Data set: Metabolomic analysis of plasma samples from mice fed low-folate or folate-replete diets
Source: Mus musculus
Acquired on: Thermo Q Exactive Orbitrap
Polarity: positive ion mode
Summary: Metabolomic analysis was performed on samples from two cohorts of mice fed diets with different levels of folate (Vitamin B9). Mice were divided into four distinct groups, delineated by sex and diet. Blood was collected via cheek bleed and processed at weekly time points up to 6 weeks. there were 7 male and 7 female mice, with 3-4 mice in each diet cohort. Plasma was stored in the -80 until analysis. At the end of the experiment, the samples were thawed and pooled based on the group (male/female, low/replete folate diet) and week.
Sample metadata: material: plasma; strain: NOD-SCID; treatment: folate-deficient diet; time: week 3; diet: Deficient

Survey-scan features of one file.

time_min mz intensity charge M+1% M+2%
3.67 151.116 1.1e5 - - -
3.67 830.566 9.1e4 - - -
3.67 244.118 8.5e4 - - -
3.69 89.060 1.2e6 - - -
3.69 250.051 6.1e5 - - -
3.69 121.040 4.3e5 - - -
3.69 85.028 2.9e5 - - -
3.69 377.145 2.4e5 - - -
3.69 113.035 2.3e5 - - -
3.69 212.176 1.7e5 - - -
3.69 100.112 1.0e5 - - -
3.71 204.123 1.2e6 - - -
3.71 84.396 1.1e5 - - -
3.73 118.123 3.5e5 - - -
3.73 240.102 3.1e5 - - -
3.73 232.142 2.8e5 - - -
3.73 205.118 2.3e5 - - -
3.73 319.165 1.7e5 - - -
3.73 391.960 1.3e5 - - -
3.75 229.155 4.2e5 1 20 -
3.75 283.103 1.1e5 - - -
3.75 175.090 9.6e4 - - -
3.75 280.162 8.9e4 - - -
3.75 86.096 8.6e4 - - -
3.77 245.149 2.6e5 - - -
3.77 180.088 9.2e4 - - -
3.79 151.061 5.0e5 - - -
3.79 205.126 1.1e5 - - -
3.79 161.096 1.0e5 - - -
3.79 212.016 8.9e4 - - -
3.81 271.074 1.2e6 1 13 5
3.81 241.093 1.7e5 - - -
3.81 90.066 1.3e5 - - -
3.81 193.095 9.4e4 - - -
3.81 149.081 8.7e4 - - -
3.83 128.953 1.5e5 - - -
3.83 312.130 1.5e5 - - -
3.83 212.109 1.4e5 - - -
3.83 132.102 1.2e5 - - -
3.83 84.396 9.7e4 - - -
3.83 86.951 8.9e4 - - -
3.89 85.076 1.2e6 - - -
3.89 103.087 3.1e5 - - -
3.89 212.081 1.3e5 - - -
3.89 208.108 1.3e5 - - -
3.89 128.082 1.0e5 - - -
3.89 143.154 9.9e4 - - -
3.91 257.149 3.7e5 - - -
3.91 261.121 1.1e5 - - -
3.93 114.091 9.4e5 - - -
3.93 98.071 3.6e5 - - -
3.93 126.091 1.0e5 - - -
3.95 231.134 3.7e5 - - -
3.95 209.102 2.5e5 - - -
3.95 275.075 9.0e4 - - -
3.97 169.061 7.8e5 - - -
3.97 191.068 1.2e5 - - -
3.97 276.180 1.0e5 - - -
3.97 84.396 1.0e5 - - -
3.99 128.107 1.2e5 - - -
3.99 139.075 1.1e5 - - -
3.99 86.951 9.1e4 - - -
4.01 89.060 1.2e6 - - -
4.01 253.093 5.8e5 - - -
4.01 160.076 2.3e5 - - -
4.01 120.066 1.8e5 - - -
4.01 356.041 1.0e5 - - -
4.01 899.787 9.1e4 - - -
4.03 365.207 4.5e5 - - -
4.03 103.955 3.4e5 - - -
4.03 876.798 2.8e5 - - -
4.03 384.221 2.0e5 - - -
4.03 254.102 1.9e5 - - -
4.03 118.065 1.7e5 - - -
4.03 318.938 1.6e5 - - -
4.03 84.508 1.5e5 - - -
4.03 261.144 1.4e5 - - -
4.03 872.768 1.3e5 - - -
4.03 227.103 1.3e5 - - -
4.03 848.767 1.2e5 - - -
4.03 180.102 1.1e5 - - -
4.03 256.118 1.1e5 - - -
4.03 208.097 1.0e5 - - -
4.05 276.195 4.5e5 - - -
4.05 265.097 2.8e5 - - -
4.05 188.071 2.7e5 - - -
4.05 900.799 1.9e5 - - -
4.05 133.052 1.6e5 - - -
4.05 151.087 1.6e5 - - -
4.05 247.086 1.4e5 - - -
4.05 175.087 1.3e5 - - -
4.05 87.511 1.3e5 - - -
4.05 297.159 9.8e4 - - -
4.05 132.044 9.1e4 - - -
4.05 170.064 9.0e4 - - -
4.05 430.380 8.9e4 - - -
4.05 850.781 8.5e4 - - -
4.07 874.783 3.0e5 1 64 -
4.07 898.783 1.3e5 - - -
4.07 690.616 1.1e5 - - -
4.07 255.134 1.1e5 - - -
4.07 156.042 1.0e5 - - -
4.09 383.217 8.4e5 - - -
4.09 257.981 7.0e5 - - -
4.09 313.176 3.3e5 - - -
4.09 262.201 2.0e5 - - -
4.09 877.802 1.7e5 - - -
4.11 224.092 1.1e6 1 14 -
4.11 182.081 4.7e5 1 14 -
4.11 156.102 2.2e5 - - -
4.11 273.954 1.9e5 - - -
4.11 469.068 1.1e5 - - -
4.11 179.118 1.1e5 - - -
4.13 178.086 4.5e5 - - -
4.13 243.134 1.2e5 - - -
4.13 147.044 1.1e5 - - -
4.13 212.127 9.0e4 - - -
4.15 136.076 1.0e6 1 8 -
4.15 74.060 2.1e5 - - -
4.15 190.107 2.0e5 - - -
4.15 218.082 1.5e5 - - -
4.15 165.055 1.3e5 - - -
4.15 188.165 9.6e4 - - -
4.15 313.983 9.2e4 - - -
4.17 89.060 1.0e6 - - -
4.17 257.113 4.2e5 - - -
4.17 902.814 1.6e5 - - -
4.17 212.081 1.5e5 - - -
4.17 901.803 1.3e5 - - -
4.17 123.044 9.0e4 - - -
4.17 290.134 8.8e4 - - -
4.19 225.013 9.3e4 - - -
4.19 167.034 8.4e4 - - -
4.21 212.087 3.6e5 - - -
4.21 246.073 1.4e5 - - -
4.23 84.044 4.2e5 - - -
4.23 154.050 9.3e4 - - -
4.27 172.097 5.2e5 - - -
4.27 112.051 4.4e5 - - -
4.27 180.077 8.5e4 - - -
4.29 212.105 2.9e5 - - -
4.29 258.108 1.6e5 - - -
4.29 396.915 1.4e5 - - -
4.29 148.087 9.3e4 - - -
4.31 84.044 1.1e6 - - -
4.31 199.108 1.3e5 - - -
4.31 212.174 1.1e5 - - -
4.33 85.076 1.0e6 - - -
4.33 84.056 1.5e5 - - -
4.33 90.066 9.8e4 - - -
4.33 225.123 8.6e4 - - -
4.35 249.185 1.1e5 - - -
4.35 96.044 1.1e5 - - -
4.35 179.092 9.1e4 - - -
4.37 126.066 1.1e6 - - -
4.37 101.060 1.1e6 - - -
4.37 338.161 9.1e4 - - -
4.38 242.113 1.3e5 - - -
4.38 158.019 1.2e5 - - -
4.38 193.159 9.9e4 - - -
4.40 136.062 3.9e5 - - -
4.40 176.038 1.8e5 - - -
4.42 160.097 3.2e5 - - -
4.42 164.092 2.0e5 - - -
4.42 112.076 1.2e5 - - -
4.42 212.111 8.8e4 - - -
4.44 100.076 4.7e5 - - -
4.44 271.092 3.2e5 - - -
4.44 212.016 1.3e5 - - -
4.44 305.124 1.2e5 - - -
4.46 192.102 1.6e5 - - -
4.48 176.083 6.3e5 - - -
4.48 217.118 3.9e5 - - -
4.48 176.080 3.0e5 - - -
4.48 226.107 1.1e5 - - -
4.50 89.060 1.1e6 - - -
4.50 212.081 1.6e5 - - -
4.50 84.508 1.2e5 - - -
4.50 387.179 1.1e5 - - -
4.50 87.510 9.1e4 - - -
4.50 212.128 8.5e4 - - -
4.52 176.153 3.8e5 - - -
4.52 85.028 2.6e5 - - -
4.52 115.087 2.4e5 - - -
4.52 195.113 1.0e5 - - -
4.52 273.144 1.0e5 - - -
4.52 176.117 9.9e4 - - -
4.54 85.076 3.3e5 - - -
4.54 212.106 2.6e5 - - -
4.54 124.039 1.7e5 - - -
4.54 227.139 9.1e4 - - -
4.54 186.160 8.6e4 - - -
4.54 210.113 8.5e4 - - -
4.56 221.121 9.3e5 1 12 -
4.56 166.097 7.5e5 - - -
4.56 139.042 1.8e5 - - -
4.56 176.065 1.4e5 - - -
4.56 210.134 1.4e5 - - -
4.58 171.076 8.0e5 - - -
4.58 131.090 6.0e5 - - -
4.58 85.028 4.2e5 - - -
4.58 176.029 4.0e5 - - -
4.58 186.076 2.1e5 - - -
4.58 85.048 1.8e5 - - -
4.58 271.166 1.1e5 - - -
4.58 130.011 1.0e5 - - -
4.60 158.081 5.0e5 - - -
4.60 138.055 4.3e5 - - -
4.60 238.119 1.7e5 - - -
4.60 172.060 1.6e5 - - -
4.60 160.133 1.3e5 - - -
4.60 167.118 9.5e4 - - -
4.60 422.184 9.3e4 - - -
4.62 131.034 9.0e5 - - -
4.62 114.069 6.8e5 - - -
4.62 220.056 5.1e5 - - -
4.62 177.089 4.7e5 - - -
4.62 180.063 1.5e5 - - -
4.62 219.174 1.1e5 - - -
4.62 251.047 9.7e4 - - -
4.62 240.123 9.2e4 - - -
4.64 151.098 3.2e5 - - -
4.64 296.149 2.2e5 - - -
4.64 122.071 2.0e5 - - -
4.64 137.082 1.8e5 - - -
4.64 117.080 1.5e5 - - -
4.64 163.098 1.5e5 - - -
4.64 152.057 1.2e5 - - -
4.64 117.051 1.1e5 - - -
4.64 179.099 1.1e5 - - -
4.64 283.165 9.2e4 - - -
4.66 325.154 8.7e5 - - -
4.66 328.173 3.7e5 - - -
4.66 233.163 1.8e5 - - -
4.66 289.150 1.5e5 - - -
4.66 236.029 9.6e4 - - -
4.68 176.085 9.0e5 - - -
4.68 176.031 3.8e5 - - -
4.68 176.155 3.5e5 - - -
4.68 136.048 3.1e5 - - -
4.68 219.136 1.0e5 - - -
4.68 89.090 8.7e4 - - -
4.70 115.063 6.3e5 - - -
4.70 227.125 6.3e5 - - -
4.70 118.082 4.0e5 - - -
4.70 207.124 3.7e5 - - -
4.70 124.039 3.1e5 - - -
4.70 184.097 2.5e5 - - -
4.70 160.069 2.2e5 - - -
4.70 139.067 1.9e5 - - -
4.70 246.114 1.4e5 - - -
4.70 289.047 1.4e5 - - -
4.70 217.015 1.4e5 - - -
4.70 336.193 1.0e5 - - -
4.70 100.039 1.0e5 - - -
4.72 129.105 8.0e5 - - -
4.72 202.107 5.9e5 - - -
4.72 165.114 5.7e5 - - -
4.72 86.071 2.3e5 - - -
4.72 254.069 1.7e5 - - -
4.72 292.065 1.0e5 - - -
4.72 151.087 9.3e4 - - -
4.74 116.079 1.7e5 - - -
4.74 138.103 1.1e5 - - -
4.74 109.076 1.1e5 - - -
4.74 139.112 9.5e4 - - -
4.76 118.086 1.1e6 - - -
4.76 339.141 8.5e5 1 18 -
4.76 342.160 4.4e5 - - -
4.76 114.071 3.2e5 - - -
4.76 248.064 2.5e5 - - -
4.76 176.152 2.3e5 - - -
4.76 73.076 1.8e5 - - -
4.76 87.399 1.6e5 - - -
4.76 152.082 1.1e5 - - -
4.76 170.093 1.1e5 - - -
4.78 83.060 5.2e5 - - -
4.78 137.046 3.1e5 - - -
4.78 877.803 1.3e5 - - -
4.78 173.137 1.2e5 - - -
4.78 326.158 1.1e5 - - -
4.80 242.100 6.5e5 - - -
4.80 116.034 3.2e5 - - -
4.80 193.083 3.1e5 - - -
4.80 113.060 2.0e5 - - -
4.80 176.031 1.7e5 - - -
4.80 370.354 1.3e5 - - -
4.80 114.035 1.3e5 - - -
4.80 206.040 1.3e5 - - -
4.80 182.085 1.2e5 - - -
4.80 84.508 1.1e5 - - -
4.80 228.123 9.3e4 - - -
4.82 130.065 1.4e5 - - -
4.82 324.091 1.3e5 - - -
4.82 190.061 1.2e5 - - -
4.84 112.051 1.1e6 - - -
4.84 208.072 2.3e5 - - -
4.84 437.170 1.5e5 - - -
4.84 249.185 1.1e5 - - -
4.84 705.581 1.1e5 - - -
4.84 815.632 1.0e5 - - -
4.84 87.510 1.0e5 - - -
4.86 116.071 1.0e6 - - -
4.86 241.155 5.7e5 - - -
4.86 451.157 2.5e5 - - -
4.86 360.126 1.4e5 - - -
4.86 271.129 1.1e5 - - -
4.86 271.166 1.0e5 - - -
4.86 903.818 9.6e4 - - -
4.86 757.555 8.7e4 - - -
4.88 117.091 9.3e5 1 9 -
4.88 152.047 6.3e5 - - -
4.88 83.060 4.6e5 - - -
4.88 144.138 4.1e5 - - -
4.88 110.071 3.2e5 - - -
4.88 128.082 3.1e5 - - -
4.88 140.082 2.3e5 - - -
4.88 101.071 2.2e5 - - -
4.88 176.071 2.0e5 - - -
4.88 83.049 1.7e5 - - -
4.88 88.039 1.7e5 - - -
4.88 84.284 1.7e5 - - -
4.88 251.047 1.1e5 - - -
4.88 81.045 1.1e5 - - -
4.88 251.000 9.7e4 - - -
4.90 149.081 6.2e5 - - -
4.90 113.060 4.1e5 - - -
4.90 184.058 3.4e5 - - -
4.90 245.095 1.8e5 - - -
4.90 171.063 1.6e5 - - -
4.90 812.671 1.3e5 - - -
4.90 212.077 1.2e5 - - -
4.90 420.332 1.0e5 - - -
4.90 167.034 9.9e4 - - -
4.90 898.783 9.0e4 - - -
4.92 298.114 4.9e5 - - -
4.92 215.139 4.0e5 - - -
4.92 166.107 3.2e5 - - -
4.92 163.042 2.6e5 - - -
4.92 447.346 1.4e5 - - -
4.92 84.508 1.3e5 - - -
4.92 732.553 1.3e5 - - -
4.94 237.087 3.7e5 - - -
4.94 154.044 3.0e5 - - -
4.94 121.078 2.7e5 - - -
4.94 91.054 2.7e5 - - -
4.94 245.149 2.1e5 - - -
4.94 763.595 1.7e5 - - -
4.94 90.065 1.4e5 - - -
4.94 180.102 1.2e5 - - -
4.94 87.044 1.2e5 - - -
4.94 800.613 9.6e4 - - -
4.94 87.175 9.3e4 - - -
4.96 146.118 7.0e5 - - -
4.96 181.053 6.9e5 - - -
4.96 120.087 2.9e5 - - -
4.96 77.038 2.6e5 - - -
4.96 87.399 2.5e5 - - -
4.96 84.284 2.3e5 - - -
4.96 525.375 1.2e5 - - -
4.96 297.159 1.1e5 - - -
4.98 548.297 3.1e5 1 33 -
4.98 129.066 2.7e5 - - -
4.98 146.081 1.9e5 - - -
4.98 176.051 1.8e5 - - -
4.98 203.184 1.8e5 - - -
4.98 183.113 1.7e5 - - -
4.98 87.511 1.5e5 - - -
4.98 421.200 1.3e5 - - -
4.98 157.086 1.2e5 - - -
4.98 120.095 1.2e5 - - -
4.98 139.076 9.9e4 - - -
4.98 86.951 9.9e4 - - -
4.98 170.081 9.1e4 - - -
5.00 166.080 8.2e5 - - -
5.00 212.105 5.0e5 - - -
5.00 129.099 3.9e5 - - -
5.00 166.077 3.8e5 - - -
5.00 400.244 3.5e5 - - -
5.00 207.113 3.2e5 - - -
5.00 119.073 2.6e5 - - -
5.00 120.088 2.3e5 - - -
5.00 152.108 2.2e5 - - -
5.00 129.098 1.7e5 - - -
5.00 113.035 1.6e5 - - -
5.00 189.149 1.6e5 - - -
5.00 148.076 1.5e5 - - -
5.00 346.131 1.5e5 - - -
5.00 171.117 1.1e5 - - -
5.00 97.076 9.4e4 - - -
5.00 193.159 8.7e4 - - -
5.02 210.050 6.3e5 - - -
5.02 176.105 4.3e5 - - -
5.02 91.054 3.9e5 - - -
5.02 199.116 3.0e5 - - -
5.02 128.107 2.6e5 - - -
5.02 114.073 2.6e5 - - -
5.02 178.118 2.2e5 - - -
5.02 404.218 2.0e5 - - -
5.02 104.057 1.9e5 - - -
